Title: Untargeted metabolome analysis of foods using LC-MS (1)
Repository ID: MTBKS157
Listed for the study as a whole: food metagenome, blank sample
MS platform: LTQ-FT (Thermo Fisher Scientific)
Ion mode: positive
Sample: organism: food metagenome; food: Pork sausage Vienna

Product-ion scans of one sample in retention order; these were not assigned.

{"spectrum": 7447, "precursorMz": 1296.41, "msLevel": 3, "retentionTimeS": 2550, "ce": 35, "productMz": [1066.593, 1067.787, 1278.966, 1129.671, 373.397, 1261.825, 850.743, 920.204], "intensity": [100, 74, 66, 55, 15, 12, 9, 6]}

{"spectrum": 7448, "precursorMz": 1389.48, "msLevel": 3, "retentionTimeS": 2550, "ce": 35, "productMz": [1061.567, 1265.104, 1104.209, 652.212], "intensity": [100, 80, 76, 29]}

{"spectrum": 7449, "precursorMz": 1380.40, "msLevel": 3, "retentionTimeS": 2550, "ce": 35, "productMz": [1330.790, 1341.799, 796.559, 1262.371], "intensity": [100, 88, 65, 12]}

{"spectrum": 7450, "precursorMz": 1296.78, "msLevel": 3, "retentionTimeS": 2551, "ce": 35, "productMz": [1278.153, 1177.293, 1101.398, 1247.795, 1237.636, 1117.342, 1221.669, 1229.896, 1112.620, 1208.406, 1223.661, 1158.191, 917.536, 1238.580, 565.200, 769.315, 1278.856, 1153.793, 676.295, 817.668, 1163.092, 485.912, 781.396, 1199.550, 771.833, 965.068, 885.581, 1222.297, 1041.940, 567.329, 1163.798, 799.390, 870.650, 1250.255, 575.568, 1018.497], "intensity": [100, 38, 34, 32, 32, 21, 20, 20, 17, 17, 16, 14, 13, 13, 12, 12, 11, 10, 10, 9, 9, 9, 9, 9, 9, 8, 8, 7, 6, 6, 6, 6, 5, 5, 5, 4]}

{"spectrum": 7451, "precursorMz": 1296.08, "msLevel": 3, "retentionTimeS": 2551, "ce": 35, "productMz": [1174.021, 570.619, 1170.857, 1255.729, 1171.909, 439.935, 884.044, 611.528, 591.357, 1278.041, 1189.675], "intensity": [100, 94, 93, 92, 82, 66, 65, 57, 55, 47, 30]}

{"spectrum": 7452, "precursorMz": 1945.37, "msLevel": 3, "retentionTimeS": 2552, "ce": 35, "productMz": [1928.559, 1682.105, 1936.677, 1785.881, 1845.094, 1911.416, 1857.881, 1933.003, 1941.569, 1918.406, 1923.622, 1784.904, 1891.044, 1824.797, 1648.621, 1924.892, 569.256], "intensity": [100, 30, 21, 18, 13, 12, 9, 9, 8, 8, 4, 4, 3, 3, 3, 3, 3]}

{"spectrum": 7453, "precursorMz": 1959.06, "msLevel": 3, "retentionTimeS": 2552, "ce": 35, "productMz": [1944.563, 1920.844, 1846.066, 1919.189, 1868.821, 1871.401, 1904.344, 1932.021, 1894.117, 1848.944, 1914.520, 1937.781, 1844.200, 1869.886, 1913.373, 1852.869, 1916.298, 1882.811, 1935.367, 1886.834, 1809.516, 1905.039, 1867.659, 1849.799, 1698.643, 1938.658, 1898.890, 1911.510, 1864.190, 1825.104, 1620.626, 1939.344, 1815.640, 1925.073, 1839.639, 1952.852], "intensity": [100, 85, 53, 50, 48, 25, 23, 23, 22, 21, 17, 17, 13, 13, 12, 12, 12, 11, 10, 9, 9, 9, 9, 8, 8, 6, 5, 5, 5, 4, 4, 3, 3, 3, 3, 3]}

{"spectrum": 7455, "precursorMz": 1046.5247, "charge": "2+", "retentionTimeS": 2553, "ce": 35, "productMz": [1885.240, 1975.106, 1950.328, 1875.484, 939.796, 930.722, 1928.150, 1964.040, 1827.975, 1341.726, 1993.406, 1877.921, 872.636, 1887.988, 1978.423, 1517.812, 1791.839, 921.551, 1977.510, 1518.771, 1889.288, 1633.041, 1878.996, 1970.838, 1741.341, 1953.970, 1952.786, 733.389, 751.406, 1900.702, 881.390, 1028.759, 1342.905, 917.706, 1132.886, 871.943], "intensity": [100, 95, 59, 54, 49, 47, 37, 36, 36, 28, 25, 25, 23, 23, 19, 19, 19, 17, 16, 16, 15, 15, 14, 14, 14, 13, 13, 11, 11, 11, 10, 9, 9, 9, 9, 8]}

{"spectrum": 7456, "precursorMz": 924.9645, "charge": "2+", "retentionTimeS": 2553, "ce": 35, "productMz": [867.673, 858.647, 1373.667, 815.134, 849.744, 806.063, 824.020, 1374.713, 809.255, 476.192, 853.684, 1646.626, 1242.643, 791.998, 1647.737, 458.113, 907.104, 844.781, 698.799, 1488.781, 767.484, 817.903, 835.938, 1849.444, 859.636, 1274.655, 779.352, 845.562, 967.438, 676.294, 1355.724, 361.084, 749.492, 868.772, 748.363, 1812.983], "intensity": [100, 90, 26, 26, 23, 13, 12, 11, 11, 8, 7, 6, 5, 4, 4, 4, 4, 3, 3, 3, 3, 3, 3, 3, 3, 3, 3, 3, 3, 3, 3, 2, 2, 2, 2, 2]}

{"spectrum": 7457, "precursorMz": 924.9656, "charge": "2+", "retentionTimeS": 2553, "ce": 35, "productMz": [867.510, 858.410, 1373.688, 815.014, 849.502, 1646.676, 823.980, 809.038, 1032.522, 1274.679, 806.123, 476.132, 859.013, 779.456, 853.593, 1127.525, 1784.988, 907.194, 817.886, 835.891, 742.489, 607.238, 1488.801, 1081.545, 1224.716, 1007.662, 784.994, 766.720, 361.137, 1242.447, 458.168, 738.972, 1383.986, 678.573, 658.446, 789.710], "intensity": [100, 76, 30, 19, 16, 16, 13, 6, 6, 5, 5, 5, 5, 5, 5, 5, 5, 4, 4, 4, 4, 3, 3, 3, 3, 3, 3, 3, 3, 3, 3, 3, 3, 3, 3, 2]}

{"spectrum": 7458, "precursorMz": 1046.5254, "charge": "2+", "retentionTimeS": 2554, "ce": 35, "productMz": [1924.698, 1994.106, 1974.563, 1941.582, 1893.872, 1979.103, 1870.362, 1960.147, 1517.776, 939.497, 1939.033, 1945.112, 1920.480, 1884.508, 930.643, 1016.901, 1956.383, 1978.276, 1790.602, 1899.297, 1857.470, 887.006, 1972.193, 1341.918, 1878.132, 1633.004, 751.406, 1011.223, 767.555, 1996.669, 1957.536, 1904.203, 1926.558, 1989.625, 1990.626, 1934.761], "intensity": [100, 91, 90, 88, 76, 67, 57, 53, 45, 44, 43, 42, 40, 35, 31, 25, 23, 22, 21, 20, 19, 19, 18, 16, 16, 16, 16, 16, 15, 15, 15, 14, 14, 14, 13, 13]}

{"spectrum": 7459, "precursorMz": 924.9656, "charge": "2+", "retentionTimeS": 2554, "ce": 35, "productMz": [859.033, 867.917, 1374.762, 868.564, 849.937, 815.481, 806.403, 1373.887, 809.530, 824.329, 814.870, 1375.879, 1243.511, 748.966, 824.975, 818.270, 853.737, 845.344, 1489.503, 1647.823, 816.138, 1275.724, 476.331, 758.359, 792.637, 1647.176, 850.615, 779.780, 774.833, 788.912, 907.912, 836.803, 794.673, 1808.852, 1121.143, 361.191], "intensity": [100, 96, 30, 23, 18, 17, 14, 11, 10, 9, 7, 7, 6, 6, 5, 5, 5, 5, 5, 5, 4, 4, 4, 4, 4, 4, 4, 3, 3, 3, 3, 3, 3, 3, 3, 3]}

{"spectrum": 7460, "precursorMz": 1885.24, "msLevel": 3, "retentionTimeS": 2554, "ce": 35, "productMz": [1876.814, 1845.332, 1858.552, 1879.581, 1174.544, 1855.760, 1835.908, 1774.512, 1828.777, 1834.794, 1661.721, 1594.569, 1763.688], "intensity": [100, 12, 11, 8, 5, 4, 4, 3, 3, 3, 3, 2, 2]}

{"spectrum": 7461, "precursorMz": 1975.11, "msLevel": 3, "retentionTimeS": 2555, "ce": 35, "productMz": [1935.995, 1971.046, 1951.570, 1930.207, 1895.686, 1962.352, 1943.793, 1972.690, 1896.902, 1968.835, 1872.101, 1938.895, 1892.891, 1822.366, 1865.865, 1950.448, 1898.093, 1953.760, 1966.266], "intensity": [100, 41, 17, 15, 12, 8, 7, 7, 7, 5, 4, 4, 4, 4, 3, 3, 2, 2, 2]}

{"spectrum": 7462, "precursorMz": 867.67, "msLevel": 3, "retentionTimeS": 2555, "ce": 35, "productMz": [849.515, 801.280, 808.982, 760.874, 749.076, 749.986, 810.123, 844.749, 788.082, 738.813, 726.650, 758.957, 767.277, 798.401, 794.517, 672.536, 852.352, 853.351, 557.423, 603.665, 757.413, 858.684, 791.990, 733.894, 751.703, 742.267, 442.173, 571.261, 800.105, 625.279, 705.034, 796.636, 342.035, 850.289, 747.365, 831.619], "intensity": [100, 33, 23, 20, 13, 12, 12, 12, 11, 10, 9, 9, 8, 8, 8, 7, 7, 7, 7, 7, 7, 7, 6, 6, 6, 6, 6, 6, 5, 5, 5, 5, 5, 5, 5, 5]}

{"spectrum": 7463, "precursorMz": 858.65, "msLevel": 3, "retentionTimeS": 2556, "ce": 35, "productMz": [840.427, 801.323, 844.517, 808.986, 751.542, 792.151, 841.086, 767.524, 742.482, 800.275, 708.123, 831.628, 758.119, 802.205, 653.932, 775.869, 807.590, 836.471, 784.194, 743.865, 724.779, 471.356, 567.488, 850.167, 650.645, 752.926, 438.340, 539.810, 678.582, 750.410, 793.811, 827.613, 837.124, 689.777, 748.341, 623.348], "intensity": [100, 29, 25, 24, 23, 19, 18, 16, 15, 14, 14, 14, 13, 13, 12, 11, 11, 10, 10, 10, 9, 8, 8, 8, 7, 7, 7, 7, 6, 6, 6, 6, 6, 6, 5, 5]}

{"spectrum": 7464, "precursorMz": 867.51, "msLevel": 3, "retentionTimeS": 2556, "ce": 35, "productMz": [849.534, 760.614, 801.017, 852.367, 792.852, 749.264, 751.327, 711.102, 775.844, 801.670, 800.073, 722.348, 757.630, 589.359, 707.838, 816.038, 810.034, 823.027, 650.626, 844.629, 696.772, 749.926, 733.433, 694.366, 774.284, 676.548, 756.822, 400.078, 802.990, 753.552, 759.630, 454.310, 834.519, 654.507, 833.208, 412.222], "intensity": [100, 30, 25, 15, 13, 13, 13, 12, 11, 11, 10, 10, 10, 10, 9, 8, 8, 7, 7, 6, 6, 6, 6, 6, 6, 6, 6, 6, 5, 5, 5, 5, 5, 5, 4, 4]}

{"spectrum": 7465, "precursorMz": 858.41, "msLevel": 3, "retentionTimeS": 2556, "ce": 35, "productMz": [840.571, 801.949, 758.381, 801.026, 844.436, 808.986, 770.418, 814.031, 751.523, 454.423, 786.907, 767.377, 717.890, 792.059, 709.794, 742.626, 809.633, 666.382, 833.538, 691.861, 707.994, 623.551, 724.422, 822.688, 703.358, 469.363, 571.478, 749.500, 747.725, 781.495, 799.650, 711.228, 397.573, 644.493, 653.081, 816.237], "intensity": [100, 88, 75, 61, 58, 51, 49, 47, 43, 41, 40, 37, 36, 30, 30, 28, 28, 26, 22, 22, 18, 17, 15, 15, 15, 14, 14, 13, 13, 12, 12, 12, 10, 10, 9, 9]}

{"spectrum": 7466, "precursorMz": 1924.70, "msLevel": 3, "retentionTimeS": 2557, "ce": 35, "productMz": [1832.831, 1870.387, 1807.359, 1918.543, 1887.458, 1815.987, 1901.870, 1835.814, 1915.819, 1894.513, 1812.942, 1813.721, 1905.670, 1862.991, 1883.132, 596.428, 1914.733, 1817.944, 1683.803, 1493.842, 1878.295, 1923.090, 1795.925, 1898.352, 1834.285, 1913.487, 1912.118, 1922.060, 1902.815, 1791.736, 1808.827, 1882.244, 1888.157], "intensity": [100, 37, 32, 26, 20, 17, 14, 12, 12, 11, 11, 10, 9, 9, 8, 7, 7, 7, 6, 5, 5, 5, 5, 5, 4, 3, 3, 3, 3, 3, 2, 2, 2]}

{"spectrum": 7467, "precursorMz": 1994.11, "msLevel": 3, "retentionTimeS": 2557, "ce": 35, "productMz": [1988.562, 1937.869, 1857.209, 1956.488, 1807.811, 1986.053, 1969.982, 1907.805, 1954.538, 1978.127, 1899.616, 1889.845, 1932.236, 1959.060, 1960.554, 1913.605, 1966.528, 1926.798, 1901.872, 1892.463, 1909.040, 1911.165, 1915.149, 1881.208, 1873.010, 1976.742, 1942.555, 1974.148, 1915.812, 1989.925, 1757.528, 1897.557, 1943.925, 1805.553, 1968.270, 1951.682], "intensity": [100, 99, 24, 24, 17, 16, 15, 15, 13, 13, 11, 9, 8, 8, 7, 7, 6, 6, 6, 5, 5, 5, 5, 4, 4, 4, 4, 4, 3, 3, 3, 3, 3, 3, 3, 2]}

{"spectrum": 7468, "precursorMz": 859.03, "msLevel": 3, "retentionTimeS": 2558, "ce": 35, "productMz": [752.242, 841.054, 837.245, 712.310, 758.872, 835.317, 792.364, 832.110, 567.101, 524.083, 849.063, 743.134, 340.442, 692.245, 778.778, 794.917, 703.274, 484.102, 768.153, 834.636, 818.589, 476.606, 841.700, 842.519], "intensity": [100, 67, 50, 49, 44, 41, 40, 33, 32, 28, 28, 26, 23, 22, 21, 21, 14, 11, 9, 8, 7, 6, 6, 6]}

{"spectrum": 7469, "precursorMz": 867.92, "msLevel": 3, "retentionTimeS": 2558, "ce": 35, "productMz": [850.057, 801.485, 814.499, 743.600, 792.562, 853.777, 809.979, 767.152, 712.965, 539.477, 544.392, 818.460, 802.307, 687.226, 312.747, 789.673, 693.454, 768.877, 702.319, 858.865, 742.798, 669.767, 374.117, 779.024, 836.955, 537.521, 749.424, 680.758, 454.433, 525.287, 274.162, 831.644, 810.792, 753.150, 509.391, 477.094], "intensity": [100, 37, 22, 19, 19, 18, 15, 15, 14, 14, 12, 11, 11, 11, 10, 9, 9, 9, 8, 7, 7, 7, 7, 6, 6, 6, 6, 6, 5, 5, 5, 4, 4, 4, 4, 4]}

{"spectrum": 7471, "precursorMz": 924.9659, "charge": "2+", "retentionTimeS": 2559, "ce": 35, "productMz": [867.462, 858.489, 1373.698, 814.876, 849.626, 1488.707, 815.972, 805.836, 1242.674, 906.965, 889.691, 853.444, 788.164, 1787.059, 801.263, 1646.718, 1274.671, 1840.187, 1733.947, 361.198, 967.475, 972.249, 894.477, 756.423, 880.534, 825.883, 809.291, 1040.974, 767.669, 868.194, 1830.232, 903.744, 818.049, 871.379, 458.172, 460.234], "intensity": [100, 81, 21, 19, 15, 9, 8, 8, 7, 7, 6, 6, 6, 6, 6, 6, 5, 5, 5, 4, 4, 4, 4, 4, 4, 3, 3, 3, 3, 3, 3, 3, 3, 3, 3, 3]}

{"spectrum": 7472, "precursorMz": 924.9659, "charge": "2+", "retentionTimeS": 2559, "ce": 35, "productMz": [867.687, 858.644, 1373.715, 815.096, 849.432, 1374.659, 806.345, 823.831, 809.080, 1646.617, 824.581, 1173.785, 1488.675, 817.989, 1242.664, 779.526, 850.167, 607.280, 1647.712, 699.536, 361.088, 907.025, 788.652, 476.260, 458.379, 902.762, 748.471, 800.929, 882.657, 1274.919, 840.790, 1489.607, 792.847, 845.216, 1165.311, 1751.358], "intensity": [100, 98, 22, 21, 14, 14, 9, 8, 7, 6, 6, 5, 5, 5, 5, 5, 4, 4, 4, 4, 4, 3, 3, 3, 3, 3, 3, 3, 3, 2, 2, 2, 2, 2, 2, 2]}

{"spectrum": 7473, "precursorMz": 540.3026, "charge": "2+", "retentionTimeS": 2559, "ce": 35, "productMz": [484.056, 475.091, 466.060, 531.662, 461.083, 801.520, 781.561, 370.208, 802.537, 710.554, 782.620, 673.459, 517.558, 650.490, 711.634, 409.552, 279.151, 532.463, 299.129, 418.441, 563.503, 579.538, 432.490, 186.099, 522.837, 503.333, 392.184, 457.238, 455.349, 407.467, 674.364, 521.938, 763.659, 784.380, 401.033, 446.823], "intensity": [100, 84, 66, 47, 45, 40, 20, 18, 17, 16, 15, 15, 13, 11, 10, 8, 8, 7, 7, 6, 6, 6, 6, 5, 5, 5, 5, 5, 4, 4, 4, 4, 4, 4, 4, 4]}

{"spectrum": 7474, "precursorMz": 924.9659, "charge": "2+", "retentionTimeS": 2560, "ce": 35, "productMz": [858.945, 1374.711, 868.648, 853.958, 807.016, 867.834, 779.377, 1812.180, 1740.275, 905.655, 1615.214, 1489.663, 850.278, 699.552, 871.784, 476.162, 1243.645, 845.504, 814.894, 797.539, 1821.830, 1026.897, 359.228, 1025.626, 1174.833, 1834.183, 624.329, 824.322, 870.973, 749.131, 332.348, 1490.622, 1241.646, 1785.101, 1846.549, 1173.572], "intensity": [100, 42, 36, 35, 34, 33, 19, 16, 16, 16, 15, 15, 13, 12, 11, 11, 10, 10, 9, 9, 9, 9, 9, 9, 9, 8, 8, 8, 8, 7, 6, 6, 6, 6, 6, 6]}

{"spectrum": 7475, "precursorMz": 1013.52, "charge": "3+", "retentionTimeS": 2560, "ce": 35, "productMz": [1994.903, 1976.040, 1996.330, 1955.451, 1993.336, 1968.857, 1962.382, 1324.751, 1936.701, 1987.236, 1389.545, 1871.574, 1940.837, 1308.450, 1965.928, 1437.098, 1087.569, 1953.769, 1446.925, 1801.857, 1959.875, 999.830, 1268.832, 1879.729, 1984.002, 829.985, 1927.771, 1981.679, 801.850, 1325.517, 751.176, 1978.238, 1259.404, 1352.450, 440.322, 1315.780], "intensity": [100, 98, 67, 51, 46, 33, 26, 24, 22, 20, 20, 20, 19, 19, 18, 16, 16, 15, 15, 14, 14, 13, 13, 13, 13, 11, 11, 11, 10, 10, 10, 10, 8, 8, 8, 8]}

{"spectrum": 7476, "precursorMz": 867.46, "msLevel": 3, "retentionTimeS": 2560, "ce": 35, "productMz": [794.419, 421.054, 837.236, 624.428, 547.174], "intensity": [100, 59, 44, 39, 33]}

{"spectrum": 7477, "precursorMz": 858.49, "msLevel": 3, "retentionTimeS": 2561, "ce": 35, "productMz": [835.830, 840.508, 799.997, 749.586, 783.204, 813.635, 792.956, 440.399, 748.585, 668.379, 769.256, 663.451, 733.864, 454.404, 804.557, 751.661, 794.133, 539.684, 774.392, 650.420, 657.933, 750.721, 692.567, 818.976, 407.768, 716.457, 245.793, 654.414], "intensity": [100, 83, 81, 49, 47, 41, 39, 30, 28, 27, 27, 26, 23, 20, 18, 17, 16, 12, 10, 9, 9, 8, 7, 7, 6, 5, 5, 4]}

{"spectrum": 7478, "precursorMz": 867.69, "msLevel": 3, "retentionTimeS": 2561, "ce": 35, "productMz": [849.741, 800.691, 835.579, 769.914, 854.291, 851.767, 767.778, 703.677, 681.548, 858.590, 760.479, 772.754, 557.714, 810.854, 476.429, 693.147, 771.258, 622.942, 725.708, 361.102, 817.418, 832.539, 668.598, 789.181, 571.370, 788.558, 761.283, 425.828, 580.274, 846.642, 801.949, 611.709, 636.684, 537.189, 758.960, 805.989], "intensity": [100, 51, 36, 27, 26, 24, 24, 22, 21, 20, 19, 16, 15, 15, 15, 15, 15, 14, 13, 13, 9, 9, 8, 8, 8, 8, 8, 7, 7, 7, 6, 6, 6, 5, 5, 5]}

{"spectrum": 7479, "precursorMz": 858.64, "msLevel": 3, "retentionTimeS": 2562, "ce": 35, "productMz": [752.077, 836.572, 840.871, 745.741, 800.410, 803.686, 822.939, 707.356, 748.319, 802.107, 782.961], "intensity": [100, 95, 74, 72, 64, 51, 49, 38, 31, 27, 27]}

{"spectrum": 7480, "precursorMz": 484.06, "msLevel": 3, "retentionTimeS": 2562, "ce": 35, "productMz": [475.261, 409.655, 427.587, 466.535, 391.369, 418.936, 391.969, 455.658, 410.797, 185.917, 392.631, 476.181, 400.846, 432.327, 452.393, 405.026, 477.138, 451.371, 298.823, 433.264, 450.491, 280.386, 367.031, 367.776, 142.936, 370.295, 327.670, 353.758, 257.261, 169.057], "intensity": [100, 71, 70, 42, 34, 34, 30, 30, 26, 19, 19, 18, 18, 18, 16, 13, 13, 10, 7, 6, 6, 6, 6, 5, 5, 5, 5, 3, 2, 2]}

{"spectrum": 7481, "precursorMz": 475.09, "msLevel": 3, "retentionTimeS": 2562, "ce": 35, "productMz": [466.031, 418.905, 460.898, 466.866, 410.033, 391.936, 401.659, 461.721, 321.301, 276.165, 433.212, 375.271, 299.143, 287.363, 456.859, 298.418, 370.278, 371.965, 299.911, 170.431, 410.840, 258.499, 353.274, 450.403], "intensity": [100, 52, 36, 28, 18, 12, 11, 9, 7, 6, 5, 4, 4, 4, 3, 3, 3, 3, 3, 3, 3, 3, 2, 2]}

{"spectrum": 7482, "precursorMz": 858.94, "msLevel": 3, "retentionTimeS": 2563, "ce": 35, "productMz": [743.317, 840.984, 752.137, 794.791, 710.421, 792.593, 650.480, 827.388, 844.535, 850.177, 743.952, 342.693, 784.544, 808.883, 815.990, 768.738, 805.381, 759.090, 703.028, 567.572, 675.847, 835.987, 694.362, 607.466, 835.120, 621.303, 843.043], "intensity": [100, 93, 62, 54, 49, 42, 40, 34, 31, 30, 28, 25, 24, 21, 18, 18, 16, 15, 13, 13, 13, 11, 10, 9, 9, 5, 5]}

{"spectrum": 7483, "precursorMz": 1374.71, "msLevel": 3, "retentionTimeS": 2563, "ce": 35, "productMz": [1043.517, 432.501, 808.258, 683.423, 1173.310, 849.088, 800.324, 781.391, 1001.845, 767.498, 1356.816, 1013.976], "intensity": [100, 65, 59, 45, 32, 28, 25, 22, 15, 15, 12, 11]}

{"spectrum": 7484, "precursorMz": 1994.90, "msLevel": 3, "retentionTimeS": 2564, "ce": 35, "productMz": [1957.044, 1953.669, 1979.427, 1976.679, 1965.156, 1972.785, 1830.970, 1921.556, 1970.258, 1992.236, 1978.768, 1969.051, 1896.761, 1893.246, 1927.132, 1855.014, 1963.775, 1031.281, 1966.584, 1902.452, 1788.425, 1990.974, 1903.853, 1906.683, 1934.301, 1950.043, 1934.946, 1968.097, 1989.333, 1929.236, 1913.423, 1678.594, 1876.137, 1819.640, 1682.998], "intensity": [100, 89, 77, 72, 41, 41, 30, 28, 19, 18, 13, 13, 9, 7, 7, 6, 5, 5, 5, 5, 4, 4, 4, 4, 4, 4, 4, 3, 3, 3, 2, 2, 2, 2, 2]}

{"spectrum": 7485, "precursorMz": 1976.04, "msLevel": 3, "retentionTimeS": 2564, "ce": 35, "productMz": [1857.810, 1878.222, 1971.057, 1925.582, 1873.582, 1936.524, 1954.481, 1947.767, 1943.676, 1946.248, 1870.932, 1735.010, 1942.635, 1740.997, 1969.296, 1896.220, 1926.695, 1958.329, 1920.684, 1951.973, 1907.448, 1928.929, 1817.269, 1923.117, 1950.652, 1974.048, 1967.639, 1965.553, 1827.670, 1899.155, 1783.715, 1956.064, 1878.839, 1960.292], "intensity": [100, 83, 76, 53, 53, 44, 42, 40, 37, 37, 37, 36, 27, 23, 18, 18, 11, 9, 8, 7, 5, 4, 4, 4, 3, 3, 3, 3, 3, 3, 3, 2, 2, 2]}

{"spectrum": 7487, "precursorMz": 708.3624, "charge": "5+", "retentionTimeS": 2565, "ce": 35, "productMz": [1984.441, 781.557, 845.271, 1996.312, 1951.264, 846.042, 680.406, 634.505, 1977.649, 503.481, 811.181, 815.820, 777.346, 784.094, 1995.461, 800.324, 629.991, 681.828, 690.816, 839.780, 971.233, 883.384, 670.118, 1005.452, 750.978, 1992.563, 576.890, 652.905, 655.568, 748.971, 533.949, 726.800, 698.595, 1054.861, 1057.533, 563.953], "intensity": [100, 70, 64, 61, 46, 37, 36, 35, 22, 19, 17, 15, 14, 14, 14, 14, 13, 12, 12, 12, 12, 11, 11, 11, 9, 9, 9, 9, 9, 9, 8, 8, 8, 8, 8, 8]}

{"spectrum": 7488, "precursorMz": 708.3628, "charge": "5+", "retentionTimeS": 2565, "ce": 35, "productMz": [1949.385, 1986.015, 1937.960, 845.322, 1977.678, 1986.957, 1959.857, 1970.173, 1886.707, 1930.326, 1971.182, 634.363, 696.951, 698.289, 839.763, 647.057, 1993.706, 636.495, 846.303, 742.645, 1010.032, 1979.510, 1826.190, 1895.008], "intensity": [100, 32, 25, 12, 11, 10, 10, 9, 8, 7, 4, 3, 3, 3, 3, 3, 3, 3, 2, 2, 2, 2, 2, 2]}

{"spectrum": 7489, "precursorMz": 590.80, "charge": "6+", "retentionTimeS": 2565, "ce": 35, "productMz": [625.546, 634.666, 621.833, 680.289, 1997.339, 566.967, 563.922, 669.954, 681.558, 1993.765, 676.645, 705.656, 1964.841, 417.273, 781.870, 728.973, 663.009, 503.325, 750.941, 658.539, 636.083, 518.393, 1888.120, 800.214, 1988.689, 682.244, 845.957, 845.278, 695.160, 476.149, 559.912, 726.961, 528.645, 551.292, 579.237, 885.773], "intensity": [100, 71, 41, 40, 39, 29, 26, 25, 23, 22, 22, 22, 20, 19, 19, 19, 19, 18, 16, 14, 13, 13, 13, 12, 12, 11, 11, 11, 11, 11, 10, 10, 10, 10, 10, 9]}
